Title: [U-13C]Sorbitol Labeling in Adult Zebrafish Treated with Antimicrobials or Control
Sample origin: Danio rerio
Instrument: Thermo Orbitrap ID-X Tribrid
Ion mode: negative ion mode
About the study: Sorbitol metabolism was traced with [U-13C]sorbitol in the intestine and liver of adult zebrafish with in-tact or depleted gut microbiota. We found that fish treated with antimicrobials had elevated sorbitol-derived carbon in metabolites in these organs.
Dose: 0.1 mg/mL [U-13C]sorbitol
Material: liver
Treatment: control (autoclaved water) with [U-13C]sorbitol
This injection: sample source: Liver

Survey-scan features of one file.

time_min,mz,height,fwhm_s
14.65,174.952,2.3e4,4
14.66,101.025,3.9e3,5
14.67,112.052,7.9e3,81
14.67,88.041,3.1e3,5
14.67,78.959,2.9e3,2
14.68,116.935,6.5e3,4
14.69,174.991,3.4e3,8
14.70,155.002,8.6e4,31
14.70,156.991,1.9e4,224
14.70,174.967,6.4e3,7
14.70,243.011,5.1e3,4
14.70,126.031,3.1e3,3
14.71,283.266,3.6e3,3
14.71,127.898,3.1e3,6
14.72,117.019,9.6e3,40
14.72,256.949,3.5e3,13
14.73,174.959,7.2e4,22
14.73,119.037,1.1e4,13
14.73,143.107,3.5e3,37
14.74,371.538,3.5e3,11
14.74,87.009,3.4e3,8
14.74,173.423,3.1e3,34
14.75,202.026,2.8e3,54
14.76,78.959,4.7e4,4
14.77,125.900,4.1e4,16
14.78,174.969,3.5e3,11
14.80,78.959,4.2e4,2
14.82,174.952,2.2e4,11
14.83,78.959,4.1e4,8
14.84,78.959,4.3e4,4
14.84,121.031,4.4e3,17
14.84,106.041,3.5e3,19
14.84,112.052,3.3e3,4
14.86,114.936,3.2e4,17
14.87,174.992,3.2e3,5
14.88,151.043,3.4e3,32
14.89,119.037,9.4e3,10
14.90,176.935,4.6e3,84
14.91,120.038,1.5e4,37
14.91,127.016,2.8e3,4
14.92,145.098,8.5e4,12
14.93,174.952,2.2e4,8
14.93,101.025,3.5e3,4
14.96,78.959,3.9e4,5
14.96,120.038,1.6e4,7
14.97,157.124,3.2e3,3
14.98,121.031,4.9e3,10
15.00,256.961,4.9e3,5
15.00,87.009,3.8e3,4
15.02,78.959,3.9e4,4
15.03,201.027,4.0e3,10
15.04,101.025,5.5e3,4
15.05,89.025,1.1e5,3
15.05,78.959,4.2e4,3
15.08,155.002,8.8e4,25
15.08,128.036,4.3e3,3
15.09,182.989,1.1e5,18
15.09,141.019,1.2e4,14
15.09,117.020,5.8e3,8
15.09,112.052,5.2e3,7
15.10,119.037,1.1e4,16
15.10,121.031,3.8e3,4
15.11,78.959,4.1e4,4
15.11,94.981,3.2e4,5
15.12,201.027,3.5e3,6
15.12,127.898,3.4e3,3
15.13,125.900,3.7e4,7
15.14,173.104,1.4e4,13
15.15,256.949,3.6e3,20
15.15,113.000,3.2e3,7
15.17,89.025,1.1e5,4
15.17,191.021,6.2e3,6
15.17,243.011,4.7e3,5
15.18,191.019,1.1e4,10
15.19,88.041,4.4e3,4
15.20,78.959,4.0e4,11
15.20,125.900,3.7e4,5
15.20,87.009,8.1e3,3
15.20,174.992,2.8e3,6
15.21,174.952,2.0e4,4
15.21,173.424,3.2e3,34
15.22,82.041,2.8e3,7
15.23,182.989,1.1e5,4
15.23,113.989,3.5e3,12
15.25,120.038,1.7e4,21
15.25,117.020,5.4e3,7
15.25,143.035,5.0e3,125
15.26,121.031,4.4e3,12
15.28,96.970,2.9e4,55
15.28,73.029,2.7e4,33
15.29,89.025,9.9e4,2
15.32,78.959,3.8e4,8
15.32,174.952,2.2e4,10
15.32,256.961,5.1e3,4
15.33,248.975,3.5e3,12
15.33,131.994,3.2e3,11
15.36,78.958,6.2e3,4
15.39,123.902,9.7e4,23
15.39,88.041,3.4e3,7
15.39,128.011,2.9e3,10
15.40,125.900,3.8e4,6
15.41,182.989,1.1e5,77
15.41,141.013,3.0e3,3
15.44,78.959,3.5e4,6
15.44,125.900,3.0e4,2
15.44,147.030,3.3e3,4
15.45,201.027,4.4e3,8
15.45,113.000,3.5e3,5
15.46,89.025,1.1e5,3
15.46,174.966,5.2e3,8
15.46,134.866,3.5e3,7
15.47,125.900,4.0e4,11
15.47,78.959,2.7e4,2
15.47,130.087,2.0e4,65
15.47,120.038,1.6e4,8
15.47,112.051,9.6e3,38
15.47,174.967,3.4e3,11
15.48,174.952,2.2e4,7
15.48,76.970,3.8e3,4
15.50,119.037,1.2e4,31
15.52,131.035,5.1e3,41
15.53,120.038,1.3e4,6
15.53,134.865,3.1e3,4
15.55,118.993,1.3e4,20
15.55,174.969,2.8e3,6
15.56,121.031,5.4e3,24
15.56,82.041,5.2e3,22
15.56,151.043,3.2e3,58
15.56,174.946,3.0e3,5
15.57,124.041,4.1e3,4
15.58,174.952,1.6e4,3
15.59,78.959,3.5e4,7
15.61,162.983,5.3e4,107
15.61,174.965,5.5e3,14
15.62,123.902,9.6e4,23
15.62,256.902,4.6e3,43
15.62,106.041,3.1e3,6
15.62,147.030,2.8e3,4
15.63,78.959,3.7e3,2
15.63,128.010,3.4e3,10
15.64,120.038,1.7e4,4
15.64,116.934,1.1e4,90
15.66,125.900,4.0e4,8
15.66,174.952,1.7e4,6
15.66,147.030,3.7e3,13
15.66,173.423,3.1e3,22
15.67,68.996,4.4e4,47
15.68,103.040,1.8e4,5
15.69,174.991,3.2e3,19
15.73,256.904,3.6e3,9
15.74,82.041,5.7e3,19
15.75,78.959,4.2e4,9
15.75,88.041,3.0e3,7
15.76,521.983,3.0e3,8
15.77,99.007,3.2e3,3
15.77,174.968,3.1e3,4
15.79,174.952,1.9e4,14
15.81,89.025,1.1e5,4
15.81,78.959,4.1e4,3
15.81,120.038,1.5e4,7
15.82,579.027,3.2e4,10
15.82,402.995,6.1e3,8
15.85,119.032,3.3e3,4
15.85,121.039,3.3e3,148
15.85,174.972,2.8e3,3
15.86,78.959,3.9e4,4
15.86,175.024,2.8e3,9
15.87,88.004,2.8e3,9
15.88,125.900,3.8e4,12
15.88,289.009,6.4e3,9
15.89,175.961,4.8e3,9
15.90,121.031,4.9e3,8
15.91,96.960,2.8e3,7
15.92,174.960,5.2e4,104
15.92,103.956,3.4e3,3
15.93,123.902,1.0e5,8
15.93,120.038,1.7e4,6
15.93,129.056,4.5e3,5
15.94,174.952,1.7e4,7
15.95,147.030,3.6e3,13
15.96,87.009,4.5e3,5
15.96,143.035,4.5e3,5
15.99,118.993,1.3e4,18
16.00,131.035,2.8e3,4
16.01,125.900,3.3e4,4
16.01,256.961,4.1e3,5
16.03,78.959,3.2e4,4
16.04,121.031,5.5e3,6
16.04,82.041,2.8e3,4
16.06,151.043,2.9e3,10
16.07,78.959,2.8e4,6
16.07,174.968,3.2e3,6
16.09,155.002,9.3e4,16
16.09,101.025,5.6e3,4
16.12,120.038,1.8e4,12
16.13,94.981,3.8e4,3
16.14,78.959,3.1e4,4
16.15,174.952,1.7e4,10
16.16,123.902,9.9e4,34
16.16,125.900,3.8e4,10
16.16,95.025,2.9e3,32
16.18,78.959,2.9e4,2
16.18,174.966,3.6e3,9
16.18,248.975,3.2e3,6
16.19,113.989,2.9e3,30
16.21,78.959,3.5e4,5
16.21,106.041,4.5e3,9
16.21,147.030,3.4e3,6
16.23,128.010,3.0e3,4
16.23,98.025,2.9e3,6
16.25,94.981,4.5e4,31
16.25,201.027,4.3e3,4
16.26,78.959,3.0e4,2
16.27,173.424,3.1e3,10
16.28,125.900,4.2e4,7
16.28,121.031,5.3e3,11
16.31,256.961,5.9e3,7
16.32,155.002,9.3e4,13
16.32,130.087,1.9e4,53
16.32,92.025,3.0e3,19
16.34,174.952,1.6e4,8
16.35,127.898,3.8e3,11
16.36,78.959,2.6e4,4
16.36,174.991,3.8e3,17
16.36,99.008,3.0e3,6
16.38,68.996,3.9e4,3
16.38,119.037,1.1e4,27
16.38,112.052,6.6e3,5
16.38,149.945,3.1e3,7
16.39,125.900,4.3e4,4
16.42,99.007,5.0e3,2
16.42,173.423,3.0e3,10
16.44,78.959,3.1e4,10
16.45,174.952,1.7e4,8
16.45,121.031,4.9e3,9
16.46,243.011,4.1e3,10
16.46,82.041,3.2e3,4
16.48,112.999,9.3e3,45
16.49,130.087,1.9e4,22
16.51,174.967,4.9e3,6
16.51,115.041,2.9e3,5
16.52,111.020,3.7e3,11
16.53,182.989,9.9e4,2
16.53,134.866,3.1e3,7
16.54,155.002,9.2e4,26
16.54,125.900,3.6e4,4
16.54,73.029,2.7e4,66
16.54,120.038,1.8e4,10
16.54,135.045,3.2e3,25
16.55,118.993,1.4e4,25
16.55,121.031,6.6e3,8
16.56,87.009,1.2e4,89
16.57,141.020,9.3e3,51
16.57,173.423,3.0e3,11
16.57,113.000,3.0e3,5
16.58,125.900,3.1e4,3
16.58,78.959,2.4e4,4
16.58,121.031,5.2e3,11
16.59,112.052,5.6e3,8
16.61,174.968,3.4e3,5
16.63,120.038,1.9e4,8
16.63,147.030,3.2e3,22
16.64,125.900,4.2e4,4
16.64,174.952,1.6e4,10
16.64,130.060,3.0e3,8
16.65,94.981,3.8e4,3
16.65,78.959,3.0e4,9
16.66,248.975,3.6e3,8
16.67,256.961,5.7e3,4
16.69,73.030,2.4e4,4
16.70,78.959,2.8e4,4
16.70,98.025,2.8e3,36
16.76,120.038,1.6e4,5
16.77,124.041,4.6e3,4
16.77,151.043,3.0e3,16
16.78,99.007,5.5e3,3
16.79,78.959,2.6e4,11
16.81,76.970,3.0e3,16
16.82,125.900,4.1e4,4
16.82,147.030,4.6e3,31
16.85,120.038,1.8e4,7
16.85,121.031,5.1e3,7
16.85,101.025,4.2e3,4
16.86,78.959,2.6e4,9
16.88,174.952,1.5e4,11
16.90,155.002,9.2e4,85
16.91,120.038,1.5e4,2
16.91,112.052,5.1e3,14
16.92,201.027,3.6e3,6
16.92,127.898,3.5e3,4
16.95,125.900,3.4e4,3
16.95,116.934,1.5e4,95
16.95,143.107,3.3e3,58
16.97,125.900,3.5e4,4
16.98,99.020,3.1e3,8
17.00,78.959,3.0e4,5
17.02,151.043,3.3e3,4
17.03,82.041,5.6e3,62
17.04,173.423,3.1e3,28
17.05,120.038,1.7e4,6
17.05,121.031,7.2e3,26
17.06,182.989,9.6e4,33
17.06,114.936,4.5e4,8
17.08,124.040,6.2e3,77
17.09,78.959,2.8e4,4
17.10,125.900,3.7e4,12
17.11,202.026,2.9e3,14
17.13,174.952,1.6e4,13
17.13,99.007,4.5e3,2
17.14,118.993,1.5e4,11
17.15,114.936,4.9e4,10
17.16,123.902,9.8e4,45
17.16,182.989,9.4e4,18
17.22,120.038,2.1e4,6
17.22,243.011,5.5e3,8
17.22,82.041,5.1e3,16
17.22,151.043,3.3e3,15
17.22,131.036,2.8e3,4
17.27,78.959,2.7e4,2
17.30,125.900,3.7e4,5
17.31,120.038,1.9e4,6
17.33,121.031,7.0e3,7
17.36,78.959,2.7e4,12
17.36,248.974,4.1e3,12
17.36,116.035,3.3e3,5
17.36,111.020,2.9e3,4
17.38,174.952,1.5e4,7
17.39,94.981,3.8e4,2
17.41,125.900,4.0e4,6
17.42,99.007,4.9e3,5
17.44,102.056,2.9e3,10
17.46,201.027,5.2e3,8
17.47,82.041,3.1e3,7
17.48,98.025,3.7e3,13
17.48,173.424,3.0e3,10
17.49,174.952,1.5e4,6
17.49,121.031,6.3e3,8
17.54,68.996,4.1e4,4
17.55,196.976,7.1e3,10
17.56,147.030,3.6e3,7
17.57,174.952,1.4e4,7
17.57,88.004,3.7e3,3
17.58,94.981,3.4e4,5
17.59,125.900,4.1e4,8
17.59,173.423,3.0e3,16
17.61,120.038,1.8e4,16
17.62,125.900,2.9e4,2
17.62,82.041,3.5e3,8
17.63,270.103,3.9e3,5
17.63,256.948,3.7e3,9
17.63,130.060,2.9e3,8
17.64,94.981,4.3e4,8
17.65,118.993,1.5e4,12
17.65,119.039,3.3e3,5
17.69,125.900,3.6e4,5
17.70,101.061,4.1e3,5
17.70,147.030,3.9e3,12
17.70,99.008,3.1e3,8
17.71,94.981,2.3e4,6
17.74,78.959,2.2e4,2
17.75,174.952,1.5e4,6
17.76,110.024,3.1e3,5
17.77,151.043,3.2e3,17
17.78,78.959,2.7e4,3
17.78,87.004,3.0e3,7
17.79,123.902,9.8e4,10
17.79,121.031,4.8e3,2
17.80,125.900,4.0e4,8
17.80,118.993,1.5e4,5
17.80,174.952,1.5e4,10
17.80,302.051,2.8e3,10
17.82,78.959,2.3e4,4
17.82,120.038,2.1e4,22
17.82,121.031,7.9e3,5
17.84,320.062,1.5e4,9
17.85,248.974,3.5e3,8
17.85,134.866,2.8e3,15
17.88,121.031,8.4e3,4
17.90,78.959,2.2e4,2
17.90,99.007,5.3e3,6
17.90,207.957,3.4e3,8
17.91,68.996,5.4e4,30
17.92,83.025,2.0e4,4
17.93,115.040,7.8e3,29
17.94,78.959,2.7e4,8
17.94,88.041,3.2e3,4
17.94,124.041,3.1e3,5
17.94,110.025,2.9e3,8
17.95,207.955,5.7e3,13
17.95,243.011,2.8e3,3
17.96,174.952,1.2e4,2
17.96,113.000,3.4e3,5
17.99,125.900,3.8e4,8
17.99,88.004,3.5e3,5
18.00,147.030,3.9e3,25
18.03,68.996,4.5e4,3
18.04,106.041,3.2e3,5
18.04,173.424,3.0e3,5
18.07,141.020,9.1e3,40
18.10,78.959,2.5e4,4
